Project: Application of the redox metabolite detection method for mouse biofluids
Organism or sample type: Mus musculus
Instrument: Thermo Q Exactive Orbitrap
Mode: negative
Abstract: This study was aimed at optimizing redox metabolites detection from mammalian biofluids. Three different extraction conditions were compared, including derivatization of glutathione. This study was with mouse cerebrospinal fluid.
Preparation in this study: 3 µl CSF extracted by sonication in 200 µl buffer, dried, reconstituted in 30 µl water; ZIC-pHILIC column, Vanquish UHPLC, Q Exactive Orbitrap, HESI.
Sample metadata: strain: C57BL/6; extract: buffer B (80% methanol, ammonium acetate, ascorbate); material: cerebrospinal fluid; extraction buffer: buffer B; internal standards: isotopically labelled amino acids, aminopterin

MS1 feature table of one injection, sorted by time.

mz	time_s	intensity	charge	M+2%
622.756	1209	2.2e4	-	-
494.831	1209	2.0e4	-	-
394.868	1209	2.0e4	-	-
358.881	1209	1.9e4	-	-
163.077	1209	1.9e4	-	-
411.862	1209	1.9e4	-	-
340.909	1209	1.8e4	-	-
406.881	1209	1.8e4	-	-
169.098	1209	1.8e4	-	-
212.002	1209	1.8e4	-	-
166.066	1209	1.7e4	-	-
418.866	1209	1.7e4	-	-
394.851	1211	3.4e4	-	-
352.865	1211	2.8e4	-	-
684.741	1211	1.8e4	-	-
213.143	1211	1.7e4	-	-
136.033	1211	1.7e4	-	-
141.056	1211	1.7e4	-	-
578.774	1212	2.6e4	-	-
372.861	1212	2.9e4	-	-
750.713	1212	2.8e4	-	-
154.087	1212	2.1e4	-	-
383.856	1212	1.8e4	-	-
407.842	1212	1.7e4	-	-
300.917	1214	2.1e4	-	-
363.859	1214	3.6e4	-	-
93.019	1214	3.3e4	-	-
644.746	1214	2.8e4	-	-
223.134	1214	2.1e4	-	-
328.888	1214	2.0e4	-	-
422.856	1214	1.9e4	-	-
232.925	1214	1.8e4	-	-
288.887	1214	1.7e4	-	-
472.809	1215	5.3e4	-	-
322.895	1215	3.1e4	-	-
382.865	1215	2.1e4	-	-
432.816	1215	1.1e5	-	-
538.779	1215	5.8e4	-	-
450.817	1215	3.2e4	-	-
410.825	1215	3.0e4	-	-
154.947	1215	2.7e4	-	-
126.020	1215	2.2e4	-	-
360.851	1215	1.9e4	-	-
424.829	1217	2.2e4	-	-
366.844	1217	1.2e5	-	-
516.789	1217	2.1e4	-	-
556.781	1217	1.7e4	-	-
388.867	1218	2.2e4	-	-
282.903	1218	3.9e4	-	-
206.911	1218	3.3e4	-	-
554.755	1218	3.0e4	-	-
504.803	1218	2.3e4	-	-
166.015	1218	2.1e4	-	-
125.024	1218	1.9e4	-	-
207.139	1218	1.8e4	-	-
312.875	1218	1.6e4	-	-
488.782	1220	3.2e4	-	-
180.958	1220	3.1e4	-	-
139.976	1220	2.4e4	-	-
520.776	1220	1.9e4	-	-
149.061	1220	1.8e4	-	-
191.020	1220	1.7e4	-	-
221.118	1221	1.9e4	-	-
448.790	1223	5.5e4	-	-
234.945	1223	3.1e4	-	-
134.047	1223	2.4e4	-	-
134.973	1223	1.7e4	-	-
395.969	1224	3.1e4	-	-
111.045	1224	2.4e4	-	-
123.009	1224	2.1e4	-	-
201.113	1224	1.9e4	-	-
265.148	1226	4.4e4	-	-
179.056	1226	1.9e4	-	-
338.846	1226	1.8e4	-	-
216.931	1227	3.5e4	-	-
426.799	1227	2.8e4	-	-
404.842	1227	2.0e4	-	-
249.171	1227	1.8e4	-	-
95.986	1229	3.4e4	-	-
360.827	1229	3.1e4	-	-
504.756	1229	2.4e4	-	-
227.071	1229	2.1e4	-	-
191.020	1229	1.8e4	-	-
139.015	1229	1.7e4	-	-
182.931	1230	5.8e4	-	-
298.877	1230	2.9e4	-	-
570.729	1230	1.8e4	-	-
134.047	1232	3.0e4	-	-
169.098	1232	2.1e4	-	-
151.051	1232	2.0e4	-	-
200.942	1233	5.9e4	-	-
464.764	1233	2.8e4	-	-
212.002	1233	2.3e4	-	-
160.950	1235	1.1e5	-	-
156.952	1235	8.0e4	-	-
276.854	1235	7.6e4	-	-
165.997	1235	2.3e4	-	-
442.773	1235	1.9e4	-	-
192.916	1235	1.8e4	-	-
72.970	1237	1.3e5	-	-
342.826	1237	9.6e4	-	-
382.818	1237	7.3e4	-	-
236.861	1237	7.1e4	-	-
222.885	1237	6.1e4	-	-
398.792	1237	4.8e4	-	-
154.916	1237	3.5e4	-	-
344.824	1237	2.5e4	-	-
328.850	1237	2.3e4	-	-
278.852	1237	1.9e4	-	-
482.765	1237	1.6e4	-	-
262.878	1238	3.3e4	-	-
198.905	1238	3.1e4	-	-
358.800	1238	2.9e4	-	-
199.134	1238	2.7e4	-	-
254.863	1238	2.5e4	-	-
320.835	1238	2.2e4	-	-
216.916	1238	1.9e4	-	-
376.801	1238	1.8e4	-	-
118.958	1240	4.9e4	-	-
134.047	1240	2.3e4	-	-
210.926	1241	3.7e4	-	-
116.072	1241	1.7e4	-	-
514.772	1241	1.7e4	-	-
270.893	1243	4.1e4	-	-
332.867	1243	3.3e4	-	-
332.063	1244	4.8e4	-	-
306.985	1244	2.8e4	-	-
238.889	1245	7.7e4	-	-
191.020	1246	1.9e4	-	-
262.903	1246	1.7e4	-	-
130.051	1246	1.7e4	-	-
265.164	1247	1.8e4	-	-
134.047	1249	2.3e4	-	-
414.813	1249	1.7e4	-	-
464.991	1250	1.7e4	-	-
398.839	1253	2.1e4	-	-
466.792	1253	1.8e4	-	-
